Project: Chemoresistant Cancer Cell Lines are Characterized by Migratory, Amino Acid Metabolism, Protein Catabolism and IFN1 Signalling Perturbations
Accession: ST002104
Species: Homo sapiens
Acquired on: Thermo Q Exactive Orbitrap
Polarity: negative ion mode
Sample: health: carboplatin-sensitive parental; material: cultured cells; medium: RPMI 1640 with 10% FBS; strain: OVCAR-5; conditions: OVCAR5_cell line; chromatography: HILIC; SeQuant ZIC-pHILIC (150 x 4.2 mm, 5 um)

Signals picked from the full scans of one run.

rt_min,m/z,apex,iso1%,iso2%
15.06,250.8344,2.4e7,-,-
15.06,190.8789,1.2e7,-,-
15.06,310.7900,4.6e6,-,-
15.08,92.9277,4.4e7,-,-
15.08,316.8060,6.0e6,-,-
15.09,306.7960,4.7e6,-,-
15.11,94.9248,3.2e7,-,-
15.11,258.8474,1.8e7,-,-
15.11,134.9173,1.0e7,-,-
15.11,194.8729,4.2e6,-,-
15.11,318.8030,3.0e6,-,-
15.12,308.7930,7.0e6,-,-
15.14,89.0242,2.7e7,-,-
15.15,314.8091,5.0e6,-,-
15.18,210.0282,4.3e6,-,-
15.24,256.8505,1.8e7,-,-
15.24,132.0300,8.2e6,6,-
15.26,420.7731,2.8e6,-,-
15.27,131.0460,4.0e6,-,-
15.29,214.0483,3.0e6,-,-
15.31,260.8445,5.9e6,-,-
15.32,160.9411,4.2e6,-,-
15.37,412.8168,5.7e6,-,-
15.37,574.7427,2.7e6,29,-
15.38,100.9854,2.8e7,-,-
15.38,132.9203,1.4e7,-,-
15.38,364.8114,5.2e6,-,-
15.38,298.8400,5.2e6,-,-
15.38,470.7752,4.7e6,-,-
15.38,202.8860,3.5e6,-,-
15.38,518.7813,3.3e6,-,-
15.38,462.7629,2.8e6,-,-
15.40,198.8920,3.2e7,2,66
15.40,238.8845,1.9e7,-,-
15.40,304.8561,1.2e7,-,-
15.40,296.8429,5.5e6,-,-
15.40,402.8072,4.2e6,-,-
15.40,528.7339,2.7e6,17,51
15.41,140.9335,1.5e7,-,-
15.41,362.8146,5.2e6,-,-
15.41,468.7787,4.3e6,39,-
15.41,422.7701,4.0e6,19,47
15.44,158.9440,1.2e7,-,-
15.44,306.8531,7.2e6,-,-
15.44,516.7836,5.5e6,25,-
15.44,404.8041,4.2e6,-,-
15.44,576.7399,2.8e6,-,-
15.46,118.9515,1.7e7,-,-
15.46,182.9229,1.3e7,-,-
15.46,240.8815,1.2e7,-,-
15.46,410.8201,9.3e6,-,-
15.46,344.8485,7.1e6,-,-
15.46,142.9304,5.6e6,-,-
15.46,346.8455,4.9e6,-,-
15.46,604.7815,3.4e6,-,-
15.46,622.7480,2.7e6,-,-
15.46,452.8098,2.6e6,-,-
15.47,180.9259,4.1e7,-,-
15.47,286.8900,2.2e7,4,36
15.47,120.9486,6.0e6,-,-
15.47,450.8130,3.3e6,-,-
15.47,414.8618,2.9e6,-,-
15.49,246.8976,3.1e7,3,33
15.49,498.8178,5.3e6,-,-
15.49,436.8441,4.5e6,16,30
15.49,330.8797,2.8e6,-,-
15.49,710.7468,2.8e6,-,-
15.50,352.8616,1.9e7,10,32
15.50,458.8256,1.0e7,8,30
15.50,392.8541,1.0e7,-,-
15.50,564.7896,6.3e6,9,27
15.50,394.8501,4.1e6,16,-
15.50,500.8148,3.0e6,26,-
15.50,220.9183,2.9e6,-,-
15.50,372.8583,2.8e6,-,-
15.52,124.0071,1.7e7,3,6
15.52,343.8787,5.1e6,-,-
15.52,376.8645,3.9e6,-,-
15.52,396.8603,3.4e6,-,-
15.53,652.7862,4.7e6,-,-
15.53,758.7512,2.9e6,-,-
15.55,100.9853,6.2e7,-,-
15.58,125.8996,1.3e7,-,-
15.59,123.9018,2.1e7,-,-
15.61,223.7979,1.6e7,-,-
15.61,225.7955,1.0e7,-,-
15.61,180.8126,5.0e6,-,-
15.62,178.8149,1.1e7,-,-
15.62,176.8170,6.2e6,-,-
15.62,127.8971,3.1e6,-,-
15.65,117.0191,6.1e6,-,-
15.65,654.7865,5.5e6,-,-
15.65,212.8344,3.9e6,-,-
15.65,610.8228,3.5e6,-,-
15.67,100.9853,7.4e7,2,-
15.67,484.8493,2.7e7,-,-
15.67,378.8852,2.2e7,-,-
15.67,440.8863,1.5e7,-,-
15.67,389.8763,1.2e7,-,-
15.67,462.8675,1.0e7,-,-
15.67,526.8380,7.1e6,-,-
15.67,420.8780,3.7e6,-,-
15.67,524.8676,3.1e6,-,-
15.67,312.7306,2.8e6,-,-
15.67,599.8321,2.8e6,-,-
15.67,451.8762,2.7e6,-,-
15.69,431.8673,9.3e6,-,-
15.69,568.8314,7.0e6,-,-
15.69,590.8134,7.0e6,9,-
15.69,515.8494,4.8e6,-,-
15.69,771.7408,4.1e6,-,-
15.69,368.8833,3.3e6,-,-
15.69,696.7757,3.2e6,-,-
15.73,504.8588,4.0e6,-,-
15.73,652.8118,2.9e6,-,-
15.75,356.9034,1.6e7,-,-
15.75,314.8995,7.2e6,-,-
15.75,507.8343,2.9e6,-,-
15.76,89.0242,1.0e7,-,-
15.76,738.7576,5.8e6,-,-
15.76,453.8492,5.5e6,-,-
15.76,557.8402,3.9e6,-,-
15.76,183.9836,2.9e6,-,-
15.78,400.8669,1.5e8,6,-
15.78,440.8594,3.7e7,-,-
15.78,621.8136,4.8e6,-,-
15.79,162.9598,9.0e7,-,-
15.79,824.7236,3.1e7,10,5
15.79,546.8206,1.3e7,-,-
15.79,295.9061,5.3e6,-,-
15.79,707.7691,2.7e6,-,-
15.81,184.9676,4.5e7,-,-
15.81,473.8586,5.7e6,-,-
15.81,908.7055,5.2e6,-,-
15.81,844.7244,3.3e6,-,-
15.82,506.8310,4.0e7,-,-
15.82,145.9833,6.0e6,-,-
15.82,601.8041,3.9e6,-,-
15.84,334.8955,1.1e8,4,-
15.84,367.8810,5.2e7,-,-
15.84,930.6880,1.3e7,14,7
15.84,632.7947,6.3e6,-,-
15.84,537.8316,4.1e6,-,-
15.84,1036.6515,3.7e6,-,-
15.84,402.8704,3.1e6,-,-
15.84,643.7959,2.7e6,-,-
15.84,442.8611,2.7e6,-,-
15.85,612.7952,4.4e7,-,-
15.85,206.9495,4.2e7,-,-
15.85,718.7592,1.2e7,-,-
15.85,579.8121,9.3e6,-,-
15.85,685.7759,7.0e6,12,-
15.85,1014.6696,6.1e6,-,-
15.85,791.7405,4.4e6,-,-
15.85,495.8404,3.8e6,-,-
15.85,694.8052,3.3e6,-,-
15.85,652.8194,3.2e6,-,-
15.85,230.9357,2.9e6,-,-
15.87,122.9673,4.8e7,-,-
15.87,140.9779,1.4e7,-,-
15.87,368.3827,5.1e6,-,-
15.88,144.9752,6.6e7,-,-
15.88,401.3687,6.2e6,-,-
15.88,205.9655,3.4e6,-,-
15.90,294.9030,1.4e8,-,-
15.90,188.9390,1.2e8,-,-
15.90,100.9853,7.2e7,-,-
15.90,347.8851,7.2e7,-,-
15.90,559.8128,1.0e7,-,-
15.90,663.8050,3.6e6,-,-
15.90,736.7958,2.9e6,-,-
15.91,166.9571,4.3e7,-,-
15.91,272.9213,2.5e7,-,-
15.91,228.9548,4.1e6,-,-
15.91,1098.6515,2.7e6,-,-
15.93,250.9393,4.7e6,-,-
15.93,802.7406,4.4e6,-,-
15.93,613.7983,3.7e6,-,-
15.93,749.7595,2.6e6,-,-
15.94,665.7771,7.9e6,-,-
15.94,295.4048,2.7e6,-,-
15.96,268.9239,1.7e7,-,-
15.96,348.3869,7.1e6,-,-
15.97,336.8949,1.0e7,-,-
15.99,674.7954,3.1e6,-,-
16.00,189.9424,3.6e6,-,-
16.00,325.9035,3.4e6,-,-
16.02,228.9314,1.7e8,3,-
16.02,312.9137,3.7e7,-,-
16.02,246.9420,3.0e6,-,-
16.08,96.9694,9.0e6,-,-
16.09,577.8019,2.8e6,-,-
16.11,429.8462,4.5e6,-,-
16.11,482.8279,4.2e6,-,-
16.11,988.6459,3.6e6,-,-
16.11,588.7922,2.8e6,-,-
16.12,670.7535,8.4e6,-,-
16.12,542.8077,5.7e6,-,-
16.12,414.8625,4.0e6,-,-
16.14,648.7715,5.1e6,-,-
